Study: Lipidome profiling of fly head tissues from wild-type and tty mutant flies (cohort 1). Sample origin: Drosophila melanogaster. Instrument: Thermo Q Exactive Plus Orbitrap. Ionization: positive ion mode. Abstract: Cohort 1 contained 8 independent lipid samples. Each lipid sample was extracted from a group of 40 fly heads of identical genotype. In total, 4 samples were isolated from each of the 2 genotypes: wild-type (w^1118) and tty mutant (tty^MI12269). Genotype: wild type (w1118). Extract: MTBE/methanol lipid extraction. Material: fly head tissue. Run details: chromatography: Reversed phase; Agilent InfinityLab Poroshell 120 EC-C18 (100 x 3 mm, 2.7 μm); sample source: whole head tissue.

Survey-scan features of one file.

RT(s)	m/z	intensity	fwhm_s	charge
487	428.891	1.4e6	24	-
490	329.153	5.8e5	11	1
490	343.154	4.9e6	21	1
490	360.180	2.2e6	20	1
490	430.259	1.6e6	20	-
490	365.136	1.5e6	21	1
490	388.212	8.7e5	20	1
490	444.274	8.7e5	20	-
491	752.515	5.9e5	12	1
492	372.311	1.3e6	12	1
492	520.267	6.1e5	17	1
492	329.316	5.4e5	12	-
494	708.489	7.2e5	13	-
496	664.463	9.5e5	12	1
501	620.437	1.1e6	13	-
504	576.410	1.1e6	12	1
504	308.279	1.0e6	29	1
506	597.303	6.2e5	18	-
508	398.326	2.5e6	12	1
508	500.371	1.2e6	16	1
508	486.355	1.1e6	15	-
508	532.384	9.1e5	12	-
509	361.222	6.3e7	15	-
509	383.204	9.8e6	17	-
509	379.252	5.3e6	15	1
509	399.250	4.7e6	15	1
509	743.418	2.2e6	11	1
509	363.227	1.3e6	13	1
509	392.264	6.0e5	16	1
510	378.248	2.7e7	15	-
510	362.225	1.3e7	15	-
510	448.327	1.0e7	17	1
510	462.342	6.3e6	17	1
510	406.280	4.5e6	16	1
510	384.207	2.1e6	16	1
510	434.311	1.6e6	17	1
510	522.283	1.1e6	19	-
511	399.178	8.7e5	16	-
513	488.358	7.9e5	11	1
515	468.308	9.7e5	11	1
519	477.281	7.0e5	19	-
521	426.261	1.7e6	12	1
521	331.169	5.7e5	12	1
524	424.342	4.2e6	13	1
527	476.277	2.6e6	19	-
530	494.324	3.7e6	13	1
535	452.277	1.0e7	12	1
536	474.259	1.1e6	13	1
536	524.298	9.7e5	17	1
540	400.342	5.2e6	13	1
540	403.233	4.5e6	12	1
540	490.337	8.5e5	12	-
540	329.159	6.2e5	12	-
540	504.353	6.2e5	12	-
547	304.248	2.6e6	13	-
548	520.340	6.6e6	14	1
548	542.322	8.2e5	12	1
554	426.358	7.9e6	12	1
555	478.293	2.5e7	13	1
555	500.275	2.8e6	13	1
557	312.362	6.0e5	12	1
564	336.326	1.3e6	15	1
566	496.340	6.9e6	13	1
568	518.322	7.7e5	14	-
572	375.157	9.2e5	13	-
573	454.293	2.5e7	12	1
573	370.201	3.9e6	13	1
573	476.275	2.8e6	13	1
573	353.175	1.1e6	12	1
578	529.399	4.9e6	12	1
578	522.356	4.8e6	13	1
578	551.381	6.4e5	12	1
578	544.337	6.0e5	12	1
580	464.293	8.2e5	12	1
580	450.277	7.7e5	12	1
582	352.321	1.4e6	16	1
585	487.352	6.8e5	12	-
586	480.309	2.5e7	12	1
586	360.232	1.0e6	12	1
586	315.174	1.5e7	11	1
588	502.290	3.1e6	14	1
588	337.156	1.0e6	12	-
588	482.314	9.8e5	13	-
591	379.238	8.0e5	11	1
592	428.374	1.1e6	12	1
610	668.347	7.2e5	12	1
611	739.429	2.7e6	12	1
611	654.833	9.0e5	9	1
611	675.261	7.0e5	13	-
612	637.305	1.9e7	12	1
612	659.287	3.8e6	13	1
612	682.363	3.7e6	13	1
612	656.809	6.9e5	9	2
612	710.394	6.0e5	12	1
612	654.332	3.7e7	11	1
612	724.410	5.4e6	12	1
612	348.232	7.9e5	11	1
613	738.425	6.3e6	12	-
618	429.336	1.6e6	15	1
618	524.371	9.8e5	12	1
621	411.326	7.0e5	22	-
621	443.352	6.6e5	12	1
624	503.457	8.5e5	18	1
625	504.306	8.9e5	12	1
626	482.324	5.2e6	12	1
626	440.410	1.3e6	12	1
634	301.214	1.2e6	12	1
634	331.284	1.1e6	12	-
634	313.274	6.2e5	15	1
636	327.174	9.4e5	11	1
636	353.266	9.1e5	12	1
636	621.311	6.3e5	13	1
636	315.174	7.6e5	11	1
639	395.331	6.0e5	12	1
644	456.405	9.8e5	12	1
652	468.345	2.8e6	11	1
652	490.327	5.5e5	12	1
664	637.306	6.2e5	12	1
664	543.383	5.8e5	11	1
665	303.230	1.8e6	10	1
666	531.489	6.3e5	13	1
667	419.237	1.6e6	11	1
671	393.315	5.5e5	23	1
680	972.473	1.5e6	10	1
680	986.489	1.0e6	11	1
681	907.350	2.4e6	12	1
681	930.426	1.4e6	12	1
682	902.395	8.2e6	12	1
682	885.368	6.1e6	12	1
682	389.318	8.0e5	11	1
682	406.345	6.5e5	11	-
682	902.896	6.1e5	7	1
682	375.305	5.5e5	14	1
685	310.310	1.7e6	11	1
686	376.342	1.2e6	12	1
686	411.326	1.0e6	15	-
686	341.305	7.2e5	15	1
687	359.316	2.0e6	12	1
687	381.297	1.1e6	13	1
688	432.332	1.6e6	11	1
688	446.363	1.1e6	11	1
688	451.318	6.7e5	12	-
692	484.436	2.8e6	13	1
692	377.320	8.2e5	12	1
694	395.331	1.7e6	15	-
694	872.529	1.3e6	12	1
698	311.294	1.4e6	11	1
698	356.279	5.4e5	12	1
700	310.274	2.1e6	10	1
701	336.326	2.4e6	12	1
701	780.481	1.8e7	13	1
701	802.463	3.2e6	13	1
702	848.528	9.0e5	12	-
703	468.441	9.8e5	12	-
704	413.266	1.1e6	10	1
705	391.284	1.5e7	12	1
705	478.389	3.4e6	12	1
705	492.405	2.3e6	13	1
705	436.342	1.4e6	11	1
708	757.484	7.2e5	12	1
709	371.315	1.6e7	13	1
709	388.342	3.0e6	13	1
709	458.420	2.5e6	13	1
709	824.528	2.1e6	13	1
709	756.481	1.5e6	13	-
709	393.297	1.3e6	10	1
710	325.310	3.7e6	12	-
710	416.373	1.8e6	12	1
710	472.436	1.5e6	13	-
710	829.484	7.3e5	10	-
712	807.502	1.1e6	15	1
712	326.313	8.4e5	12	-
712	879.499	2.3e6	8	1
714	874.544	1.0e7	11	1
714	597.488	3.3e6	13	1
714	857.517	2.9e6	11	1
714	547.472	1.7e6	17	1
716	732.481	7.5e5	12	-
717	736.512	9.7e5	12	1
718	782.496	4.6e7	12	1
718	804.478	3.2e6	14	1
718	445.331	2.7e6	11	1
718	650.475	2.6e6	9	1
720	332.237	1.6e6	10	1
721	362.363	2.0e6	9	1
722	345.336	3.7e6	9	1
722	605.465	6.9e5	11	1
722	367.318	5.5e5	10	1
723	330.222	1.6e6	11	1
723	312.326	5.5e5	9	1
724	855.499	1.2e6	12	-
725	540.426	7.8e6	12	1
725	850.544	6.8e6	15	1
725	573.488	4.0e6	17	1
725	833.517	2.7e6	14	1
725	608.428	7.0e5	10	1
726	856.503	5.9e5	12	-
728	762.528	1.9e6	15	-
728	383.399	5.0e6	13	-
728	340.348	3.5e6	12	1
